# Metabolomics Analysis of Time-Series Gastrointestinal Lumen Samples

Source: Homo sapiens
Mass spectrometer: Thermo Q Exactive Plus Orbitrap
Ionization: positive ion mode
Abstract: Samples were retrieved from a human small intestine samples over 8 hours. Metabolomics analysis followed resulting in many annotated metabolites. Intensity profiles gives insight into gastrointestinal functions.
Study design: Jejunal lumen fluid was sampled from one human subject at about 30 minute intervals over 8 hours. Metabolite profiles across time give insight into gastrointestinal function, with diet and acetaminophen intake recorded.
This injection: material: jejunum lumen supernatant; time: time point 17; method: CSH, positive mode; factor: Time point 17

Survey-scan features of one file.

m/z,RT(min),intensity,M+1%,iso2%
945.063,5.79,1.1e5,-,-
745.625,5.80,2.1e5,-,-
359.328,5.80,1.2e5,-,-
397.381,5.80,1.1e5,-,-
144.175,5.82,1.4e5,-,-
564.538,5.82,1.1e5,-,-
341.318,5.82,1.8e5,-,-
493.410,5.83,7.7e5,-,-
435.323,5.83,5.0e5,38,-
449.339,5.83,3.0e5,-,-
465.379,5.83,2.0e5,-,-
153.139,5.83,1.8e5,-,-
196.181,5.83,1.7e5,-,-
239.226,5.83,1.5e5,-,-
586.520,5.83,1.4e5,-,-
215.106,5.83,1.2e5,-,-
300.146,5.84,4.0e5,-,-
214.110,5.84,3.3e5,-,-
350.256,5.84,1.5e5,-,-
297.291,5.84,1.5e5,-,-
198.196,5.84,1.4e5,-,-
965.789,5.84,1.1e5,-,-
371.317,5.85,1.7e5,-,-
214.114,5.85,1.6e5,-,-
196.120,5.85,1.1e5,-,-
281.268,5.85,1.1e5,-,-
178.123,5.85,1.1e5,-,-
936.754,5.86,1.9e5,64,-
534.875,5.86,1.5e5,-,-
450.360,5.86,1.4e5,-,-
720.515,5.87,7.4e5,51,12
776.577,5.87,7.2e5,55,-
692.483,5.87,6.5e5,62,17
142.004,5.87,3.5e5,-,-
547.348,5.87,3.0e5,46,-
941.710,5.87,2.8e5,-,-
675.457,5.87,2.8e5,37,-
294.940,5.87,2.7e5,-,-
142.997,5.87,2.6e5,-,-
415.274,5.87,2.2e5,-,-
225.210,5.87,2.0e5,-,-
480.398,5.87,1.8e5,-,-
603.314,5.87,1.6e5,-,-
210.059,5.87,1.3e5,-,-
346.882,5.87,1.2e5,-,-
302.142,5.87,1.1e5,-,-
420.887,5.88,2.7e5,-,-
172.207,5.88,1.9e5,-,-
598.851,5.88,1.2e5,-,-
556.863,5.88,1.1e5,-,-
200.193,5.89,2.0e5,-,-
196.180,5.89,1.8e5,-,-
158.035,5.89,1.3e5,-,-
530.863,5.89,1.2e5,-,-
466.887,5.89,1.6e5,-,-
942.713,5.89,1.2e5,-,-
964.785,5.90,1.5e5,-,-
278.894,5.90,1.5e5,-,-
288.923,5.91,4.9e5,-,-
969.740,5.91,1.5e5,72,-
352.899,5.92,2.3e5,-,-
158.191,5.92,1.2e5,-,-
318.242,5.92,2.1e5,-,-
304.180,5.92,1.1e5,-,-
560.473,5.93,5.4e5,34,-
532.441,5.93,5.3e5,35,7
796.586,5.93,2.0e5,60,-
602.520,5.93,1.6e5,32,-
668.621,5.93,1.6e5,-,-
198.197,5.93,1.5e5,-,-
494.413,5.93,1.5e5,-,-
422.328,5.93,1.4e5,-,-
553.371,5.93,1.4e5,-,-
616.536,5.93,1.3e5,31,-
744.593,5.93,1.3e5,-,-
362.928,5.94,5.1e5,-,-
834.602,5.94,3.9e5,58,27
125.108,5.94,3.6e5,-,-
515.415,5.94,1.7e5,26,-
180.103,5.94,1.4e5,-,-
214.064,5.94,1.2e5,-,-
187.062,5.95,3.4e5,-,-
559.520,5.95,2.3e5,37,-
624.643,5.95,2.2e5,41,-
540.537,5.95,2.1e5,21,-
582.596,5.95,2.0e5,-,-
699.581,5.95,1.7e5,-,-
804.550,5.95,1.4e5,-,-
180.160,5.95,1.3e5,-,-
186.222,5.95,1.3e5,-,-
583.599,5.95,1.3e5,-,-
537.538,5.96,5.3e5,41,-
464.375,5.96,5.2e5,-,-
638.659,5.96,1.7e5,54,-
336.252,5.96,1.6e5,-,-
218.921,5.96,1.4e5,-,-
902.589,5.96,1.4e5,-,-
217.106,5.96,1.3e5,-,-
211.194,5.96,1.3e5,-,-
562.520,5.96,1.3e5,-,-
196.160,5.96,1.6e5,-,-
315.211,5.96,1.4e5,-,-
430.915,5.98,5.5e5,-,-
472.904,5.98,2.7e5,-,-
608.879,5.98,2.1e5,-,-
216.924,5.99,4.2e5,-,-
488.875,5.99,1.8e5,-,-
424.898,5.99,1.4e5,-,-
429.242,5.99,6.4e5,31,-
320.257,5.99,2.9e5,13,-
188.055,5.99,2.9e5,-,-
803.547,5.99,2.7e5,-,-
356.911,5.99,2.5e5,-,-
220.935,5.99,2.3e5,-,-
746.608,5.99,2.2e5,-,-
252.047,5.99,1.4e5,-,-
414.870,5.99,1.2e5,-,-
540.891,6.00,2.6e5,-,-
398.899,6.00,1.2e5,-,-
410.858,6.00,1.1e5,-,-
1075.718,6.02,4.4e5,-,-
214.106,6.02,4.7e5,-,-
743.396,6.02,2.2e5,-,-
726.467,6.02,1.8e5,-,-
576.526,6.02,1.7e5,-,-
723.535,6.03,3.8e5,-,-
1364.866,6.03,3.2e5,-,-
639.642,6.03,3.2e5,-,-
149.763,6.03,1.1e5,-,-
187.642,6.04,7.4e5,-,-
1427.025,6.04,6.9e5,-,-
177.125,6.04,6.4e5,-,-
191.146,6.04,6.3e5,-,-
667.470,6.04,6.1e5,-,-
187.888,6.04,5.7e5,-,-
152.063,6.04,5.6e5,-,-
191.392,6.04,5.6e5,-,-
166.116,6.04,5.5e5,-,-
821.414,6.04,4.4e5,25,-
177.130,6.04,3.9e5,-,-
191.397,6.04,3.8e5,-,-
1429.032,6.04,3.6e5,-,-
177.376,6.04,3.6e5,-,-
187.893,6.04,3.4e5,-,-
170.373,6.04,3.4e5,-,-
765.662,6.04,3.3e5,-,-
153.070,6.04,3.0e5,-,-
858.620,6.04,2.9e5,-,-
642.510,6.04,2.4e5,-,-
231.124,6.04,1.8e5,-,-
750.941,6.04,1.5e5,-,-
166.366,6.04,1.5e5,-,-
166.363,6.04,1.4e5,-,-
170.122,6.05,5.4e5,-,-
170.368,6.05,4.9e5,-,-
723.513,6.05,4.3e5,-,-
792.609,6.05,4.1e5,36,-
1398.995,6.05,3.9e5,91,-
149.212,6.05,3.7e5,-,-
633.410,6.05,2.0e5,-,-
177.381,6.05,1.8e5,-,-
152.327,6.05,1.4e5,-,-
152.438,6.05,1.2e5,-,-
648.432,6.05,2.7e5,-,-
1214.987,6.06,7.7e5,84,-
706.498,6.06,7.6e5,-,-
1428.029,6.06,6.5e5,-,-
251.048,6.06,6.1e5,-,-
608.397,6.06,4.6e5,-,-
149.323,6.06,3.7e5,-,-
233.037,6.06,3.6e5,-,-
712.526,6.06,2.6e5,-,-
149.326,6.06,1.4e5,-,-
159.027,6.06,1.4e5,-,-
135.102,6.07,6.4e5,-,-
1238.974,6.07,4.7e5,23,-
653.658,6.07,3.2e5,-,-
860.635,6.07,1.7e5,-,-
1369.943,6.07,1.4e5,-,-
216.080,6.07,1.2e5,-,-
168.058,6.08,2.6e5,-,-
889.402,6.08,1.1e5,-,-
214.035,6.08,7.3e5,-,-
167.155,6.08,2.3e5,-,-
139.124,6.09,7.5e5,-,-
131.163,6.10,7.4e5,-,-
304.183,6.10,2.5e5,-,-
758.573,6.10,2.1e5,-,-
1365.866,6.10,1.1e5,-,-
1075.717,6.10,4.5e5,66,-
214.032,6.12,6.9e5,-,-
590.493,6.12,1.4e5,-,-
414.870,6.12,1.3e5,-,-
214.151,6.13,5.2e5,-,-
488.874,6.13,1.8e5,-,-
598.851,6.13,1.7e5,-,-
472.904,6.14,2.9e5,-,-
608.879,6.14,2.0e5,-,-
217.106,6.14,1.5e5,-,-
813.623,6.14,1.4e5,-,-
